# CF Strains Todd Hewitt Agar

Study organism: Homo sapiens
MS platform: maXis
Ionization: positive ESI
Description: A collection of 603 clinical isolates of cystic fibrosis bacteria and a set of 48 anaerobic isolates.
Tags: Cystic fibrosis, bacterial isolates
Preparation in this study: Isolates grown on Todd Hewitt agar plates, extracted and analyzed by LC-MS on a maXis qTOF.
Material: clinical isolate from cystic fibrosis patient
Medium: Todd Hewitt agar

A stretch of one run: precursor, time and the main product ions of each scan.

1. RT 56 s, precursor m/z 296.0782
VERY STRONG (> 70 %)	120.0797
MEDIUM (10–30 %)	103.0542 131.0500 166.0854
WEAK (≤ 10 %)	86.0982 91.0576 93.0685 111.0432 121.0838 133.1034 134.0915 136.0880 144.0766 147.0441 155.0832 169.0098 172.0731 230.1434

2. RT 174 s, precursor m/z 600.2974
VERY STRONG (> 70 %)	171.0764 189.0863 242.1122
STRONG (30–70 %)	116.0724 197.1267 430.1898
MEDIUM (10–30 %)	110.0700 143.0806 172.0808 190.0874 213.1221 300.1350 341.1934 370.2253 384.2199 389.1659 390.1653 412.2172

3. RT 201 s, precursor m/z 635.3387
VERY STRONG (> 70 %)	314.1698
MEDIUM (10–30 %)	211.1509 217.1170 245.1271 263.1387 296.1624 315.1693 341.1801 427.2516
WEAK (≤ 10 %)	184.1484 185.0900 189.0855 209.0898 209.1329 244.1249 350.1698 360.1893 391.2261

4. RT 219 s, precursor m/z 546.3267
VERY STRONG (> 70 %)	546.3265
MEDIUM (10–30 %)	403.2673 449.2732
WEAK (≤ 10 %)	116.0722 217.1294 265.1133 334.1737 349.2212 350.2058 351.2038 387.2833 400.1776 404.2690 431.2679 450.2767 503.3273 518.3238 519.3332

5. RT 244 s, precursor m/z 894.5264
VERY STRONG (> 70 %)	894.5306
STRONG (30–70 %)	680.4026 779.4725
MEDIUM (10–30 %)	156.0812 213.1216 213.1912 215.1521 283.1136 299.1561 339.1982 360.1906 428.2137 531.2817 567.3109 681.3946 684.3531 765.2899 780.4581

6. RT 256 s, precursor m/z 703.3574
VERY STRONG (> 70 %)	703.3583
MEDIUM (10–30 %)	116.0702 143.0817 147.1094 206.0880 225.1032 226.1125 229.1553 296.1624 343.2306 350.2039 430.2657 479.2458 510.1128 532.1213 606.2935 696.9209 699.8524

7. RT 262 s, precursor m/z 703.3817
VERY STRONG (> 70 %)	326.2071
STRONG (30–70 %)	213.1221 229.1535 231.1131 473.2777
MEDIUM (10–30 %)	120.0782 212.0988 218.0843 218.1342 245.1260 298.1880 308.1948 327.2061 332.1516 404.1657 475.2478 632.5447 693.7972

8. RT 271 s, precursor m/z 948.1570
VERY STRONG (> 70 %)	344.1812
STRONG (30–70 %)	204.0839 274.0905 926.4962
MEDIUM (10–30 %)	126.0574 138.0522 200.1385 247.9315 252.1626 292.1023 292.1528 331.2025 455.2526 657.2339 682.3870 825.9745 826.0431 943.9982

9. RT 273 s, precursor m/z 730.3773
VERY STRONG (> 70 %)	708.3574 730.3687
STRONG (30–70 %)	195.1084 342.1783 500.0120 568.9326 671.8297 708.8501 709.3773
MEDIUM (10–30 %)	157.1389 247.1279 396.9388 428.2767 441.1711 517.8334 557.2855 680.8405 719.8574

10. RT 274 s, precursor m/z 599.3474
VERY STRONG (> 70 %)	473.2730
MEDIUM (10–30 %)	112.0931 115.0058 117.0773 212.1131 213.1277 229.1507 230.1129 245.1243 331.1532 345.7099 365.2166 396.2733 419.2569 447.5192 496.3033 515.0139 520.4327

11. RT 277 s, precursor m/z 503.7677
VERY STRONG (> 70 %)	425.2095
STRONG (30–70 %)	351.6717 402.2126 425.7183 426.2066 482.2547
MEDIUM (10–30 %)	312.0173 352.6849 359.1596 396.6970 402.7116 415.7151 447.7308 450.2401 481.7520 482.7529 484.7608 503.7641

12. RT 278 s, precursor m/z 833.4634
VERY STRONG (> 70 %)	473.2739
STRONG (30–70 %)	475.2809
MEDIUM (10–30 %)	213.1565 217.1397 231.1562 309.1898 315.1835 430.2037 458.2415 460.0707 472.3120 473.3204 474.2750 481.7381 552.0878 626.3443 671.4102 700.2412

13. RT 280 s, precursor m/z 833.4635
VERY STRONG (> 70 %)	473.2736
MEDIUM (10–30 %)	116.0711 188.1435 297.1828 352.1415 358.2000 376.2275 413.0967 463.2146 474.2744 475.2793 494.1434 527.2943 565.3435 612.3192 725.4198 742.8280 808.9912

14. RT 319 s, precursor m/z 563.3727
VERY STRONG (> 70 %)	563.3759
MEDIUM (10–30 %)	164.9332 171.1123 211.1441 245.1035 293.1694 294.9728 299.1942 334.8336 370.9794 374.9491 377.1390 397.2353 420.8783 433.2312 440.7905 459.3205 490.8784

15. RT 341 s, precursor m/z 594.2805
VERY STRONG (> 70 %)	299.2583
STRONG (30–70 %)	155.0104 300.2605
MEDIUM (10–30 %)	95.0874 99.1187 123.1152 136.9962 243.2386 282.1015 359.1523 379.2231 395.9966 405.0675 408.9015 422.2611 435.2508 476.0006 525.2469

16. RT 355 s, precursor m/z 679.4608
VERY STRONG (> 70 %)	679.4610
MEDIUM (10–30 %)	131.0020 136.9312 149.0108 202.1065 207.1312 208.9548 227.1002 233.1738 245.0198 245.9449 361.0461 453.1822 455.9785 496.8564 526.4962 572.8227 573.8557

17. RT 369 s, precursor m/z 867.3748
VERY STRONG (> 70 %)	453.1673
MEDIUM (10–30 %)	454.1696 455.1697
WEAK (≤ 10 %)	437.1960 456.1686

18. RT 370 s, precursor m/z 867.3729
VERY STRONG (> 70 %)	453.1674
MEDIUM (10–30 %)	454.1689 455.1634
WEAK (≤ 10 %)	114.1293 437.1940 438.1861 456.1650 564.5266

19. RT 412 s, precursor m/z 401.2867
VERY STRONG (> 70 %)	401.2855
MEDIUM (10–30 %)	175.0376 185.9898 227.1386 289.0481 337.1801 355.2179 362.4366 383.2433
WEAK (≤ 10 %)	101.0156 216.9901 244.1239 268.9555 296.2969 297.2988 314.6913 396.4746 399.2622

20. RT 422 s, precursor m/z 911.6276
VERY STRONG (> 70 %)	911.6259
MEDIUM (10–30 %)	117.0918 170.9774 176.0627 305.9479 323.2306 350.9939 473.2205 539.6229 551.2808 620.9935 636.8368 648.8376 686.4390 798.0599 837.0388 909.6768
WEAK (≤ 10 %)	821.9352

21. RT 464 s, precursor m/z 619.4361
VERY STRONG (> 70 %)	619.4323
MEDIUM (10–30 %)	156.9442 174.0396 202.1088 243.0968 281.0135 282.2913 319.9535 328.9266 358.1726 362.1717 377.7601 475.2062 492.9943 539.9401 540.0186
WEAK (≤ 10 %)	373.9524 445.2253

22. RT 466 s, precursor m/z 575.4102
VERY STRONG (> 70 %)	575.4119
MEDIUM (10–30 %)	86.1098 97.9919 105.0698 111.1159 131.0018 135.0095 175.0308 176.1023 186.9187 358.9378 364.2869 393.1183 413.2630 520.1841 570.5414 573.1989 573.3616

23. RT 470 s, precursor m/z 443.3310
VERY STRONG (> 70 %)	443.3320
MEDIUM (10–30 %)	84.0833 102.0895 168.0241 175.1352 198.1467 277.2111 283.2618 284.2639 292.7986 295.1675 300.2819 312.9344 315.1927 341.1858 341.3290 361.2157 440.4109

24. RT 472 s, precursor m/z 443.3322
VERY STRONG (> 70 %)	443.3315
MEDIUM (10–30 %)	84.0833 116.0743 120.0791 140.0683 163.0851 176.0588 192.0961 283.2698 284.2643 300.2966 312.1894 339.2242 341.3181 364.9659 423.4151
WEAK (≤ 10 %)	226.1125 262.0887

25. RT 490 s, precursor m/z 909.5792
VERY STRONG (> 70 %)	909.5788
MEDIUM (10–30 %)	134.0205 162.0715 181.0541 204.1353 242.2832 314.2764 388.7831 516.2248 521.3187 577.5358 578.5200 609.0487 638.8658 660.8438 708.4470 905.6582 906.6358

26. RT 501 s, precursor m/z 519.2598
VERY STRONG (> 70 %)	519.2592
STRONG (30–70 %)	517.3604
MEDIUM (10–30 %)	118.0618 118.9686 129.1000 196.9762 225.0468 234.8556 236.1888 307.1093 308.7745 350.1266 367.0924 413.3437 453.0331 457.3636 479.3159 516.3689

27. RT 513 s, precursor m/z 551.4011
VERY STRONG (> 70 %)	287.1947
STRONG (30–70 %)	288.1953
MEDIUM (10–30 %)	264.9930 340.3244 358.8091 395.3002 437.2833 497.2824
WEAK (≤ 10 %)	149.0129 173.0995 188.9896 199.1244 239.1458 374.2334 413.2985 417.3011 483.2314 509.4077

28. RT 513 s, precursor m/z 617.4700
VERY STRONG (> 70 %)	287.1949
MEDIUM (10–30 %)	137.0170 233.8235 288.1989 353.2657
WEAK (≤ 10 %)	106.9732 134.8984 178.0993 195.1137 215.7648 301.2144 336.2210 352.3204 354.2865 357.0677 471.3663 498.3412 519.2606

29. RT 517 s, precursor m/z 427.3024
VERY STRONG (> 70 %)	427.3011
STRONG (30–70 %)	425.2876
MEDIUM (10–30 %)	86.0950 95.0776 130.9973 144.9545 166.1047 184.8883 196.1398 287.1927 301.1334 308.0898 355.2222 403.2689 425.2128
WEAK (≤ 10 %)	118.9468 142.9391 324.3427

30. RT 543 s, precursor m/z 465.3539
VERY STRONG (> 70 %)	465.3552
MEDIUM (10–30 %)	353.2277
WEAK (≤ 10 %)	93.0686 176.0046 225.0407 225.1182 236.9959 245.0944 263.1197 311.2840 311.3085 353.1384 354.2315 355.2355 364.1652 385.2861 407.1788 431.1241
